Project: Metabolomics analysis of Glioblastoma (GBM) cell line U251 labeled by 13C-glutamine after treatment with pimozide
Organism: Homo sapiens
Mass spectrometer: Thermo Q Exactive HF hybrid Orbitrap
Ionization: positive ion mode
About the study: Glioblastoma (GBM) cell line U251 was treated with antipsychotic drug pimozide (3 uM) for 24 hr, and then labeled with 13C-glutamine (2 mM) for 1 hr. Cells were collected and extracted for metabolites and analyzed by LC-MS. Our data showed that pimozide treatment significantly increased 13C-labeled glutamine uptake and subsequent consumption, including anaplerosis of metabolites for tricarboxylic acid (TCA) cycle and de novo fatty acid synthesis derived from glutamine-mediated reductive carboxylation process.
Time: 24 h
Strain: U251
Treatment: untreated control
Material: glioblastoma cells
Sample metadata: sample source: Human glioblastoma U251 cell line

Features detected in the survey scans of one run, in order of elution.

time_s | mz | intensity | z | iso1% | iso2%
92 | 441.296 | 1.8e5 | - | - | -
92 | 205.082 | 1.7e5 | - | - | -
92 | 71.029 | 1.6e5 | - | - | -
92 | 90.055 | 1.1e6 | - | - | -
92 | 88.058 | 8.7e5 | - | - | -
92 | 74.096 | 6.0e5 | - | - | -
92 | 76.039 | 5.7e5 | - | - | -
92 | 133.561 | 5.3e5 | - | - | -
92 | 119.080 | 2.8e5 | - | - | -
92 | 413.954 | 2.5e5 | - | - | -
92 | 110.522 | 2.1e5 | - | - | -
92 | 151.637 | 1.6e5 | - | - | -
92 | 274.014 | 1.4e5 | - | - | -
92 | 213.146 | 9.0e5 | 1 | 7 | -
92 | 64.016 | 7.8e5 | - | - | -
92 | 147.076 | 3.2e5 | - | - | -
92 | 122.027 | 1.7e5 | - | - | -
92 | 551.966 | 1.6e5 | - | - | -
92 | 150.066 | 1.4e5 | - | - | -
92 | 82.537 | 1.0e6 | - | - | -
92 | 148.096 | 4.0e5 | - | - | -
92 | 362.014 | 3.8e5 | - | - | -
92 | 96.922 | 3.2e5 | - | - | -
92 | 208.001 | 2.4e5 | - | - | -
92 | 591.981 | 2.3e5 | - | - | -
92 | 134.057 | 2.1e5 | - | - | -
92 | 91.542 | 1.9e5 | - | - | -
92 | 647.107 | 1.5e5 | - | - | -
92 | 94.045 | 1.5e5 | - | - | -
92 | 213.109 | 1.5e5 | - | - | -
93 | 174.075 | 6.2e5 | - | - | -
93 | 276.155 | 3.6e5 | - | - | -
93 | 154.058 | 2.5e5 | - | - | -
93 | 106.068 | 2.2e5 | - | - | -
93 | 215.016 | 1.9e5 | - | - | -
93 | 210.006 | 1.4e5 | - | - | -
93 | 368.022 | 1.0e6 | 1 | 6 | -
93 | 357.249 | 5.6e5 | - | - | -
93 | 137.071 | 3.3e5 | - | - | -
93 | 134.081 | 2.6e5 | - | - | -
93 | 236.998 | 2.2e5 | - | - | -
93 | 147.113 | 2.1e5 | - | - | -
93 | 383.996 | 1.9e5 | - | - | -
93 | 193.119 | 1.1e6 | - | - | -
93 | 508.002 | 1.1e6 | - | - | -
93 | 310.113 | 6.2e5 | 1 | 21 | -
93 | 267.106 | 5.0e5 | - | - | -
93 | 529.984 | 4.9e5 | - | - | -
93 | 148.112 | 4.2e5 | - | - | -
93 | 425.980 | 2.0e5 | - | - | -
93 | 185.116 | 1.8e5 | - | - | -
93 | 440.096 | 4.4e5 | 1 | 15 | -
93 | 419.314 | 3.3e5 | - | - | -
93 | 83.536 | 1.5e5 | - | - | -
93 | 328.029 | 6.9e5 | - | - | -
93 | 217.118 | 5.9e5 | - | - | -
93 | 173.071 | 5.5e5 | - | - | -
93 | 246.108 | 2.0e5 | - | - | -
93 | 274.092 | 1.4e5 | - | - | -
94 | 194.117 | 7.8e5 | - | - | -
94 | 144.047 | 6.5e5 | - | - | -
94 | 357.045 | 4.3e5 | - | - | -
94 | 153.099 | 4.2e5 | - | - | -
94 | 234.997 | 3.7e5 | - | - | -
94 | 172.120 | 3.1e5 | - | - | -
94 | 125.071 | 2.4e5 | - | - | -
94 | 81.045 | 1.5e5 | - | - | -
94 | 608.087 | 3.6e5 | - | - | -
94 | 108.055 | 3.6e5 | - | - | -
94 | 481.955 | 2.5e5 | - | - | -
94 | 61.048 | 2.3e5 | - | - | -
94 | 487.974 | 2.1e5 | - | - | -
94 | 301.113 | 5.1e5 | - | - | -
94 | 69.045 | 4.5e5 | - | - | -
94 | 465.991 | 3.4e5 | - | - | -
94 | 240.109 | 2.8e5 | - | - | -
94 | 261.994 | 2.5e5 | - | - | -
94 | 235.092 | 2.4e5 | - | - | -
94 | 503.937 | 1.4e5 | - | - | -
94 | 152.074 | 1.4e5 | - | - | -
94 | 274.187 | 1.1e6 | 1 | 14 | -
94 | 179.128 | 8.4e5 | 2 | 19 | -
94 | 156.138 | 7.2e5 | - | - | -
94 | 142.948 | 6.7e5 | - | - | -
94 | 493.982 | 4.8e5 | - | - | -
94 | 343.233 | 4.4e5 | - | - | -
94 | 341.002 | 2.4e5 | - | - | -
94 | 197.041 | 1.8e5 | - | - | -
94 | 344.228 | 1.6e5 | - | - | -
94 | 257.074 | 1.5e5 | - | - | -
94 | 195.121 | 1.4e5 | - | - | -
94 | 175.119 | 6.3e5 | - | - | -
94 | 137.597 | 4.0e5 | - | - | -
94 | 630.068 | 2.5e5 | - | - | -
94 | 143.081 | 2.1e5 | - | - | -
94 | 509.004 | 1.8e5 | - | - | -
94 | 280.263 | 1.6e5 | - | - | -
94 | 452.022 | 1.6e5 | - | - | -
94 | 260.171 | 1.5e5 | - | - | -
94 | 191.164 | 3.5e5 | - | - | -
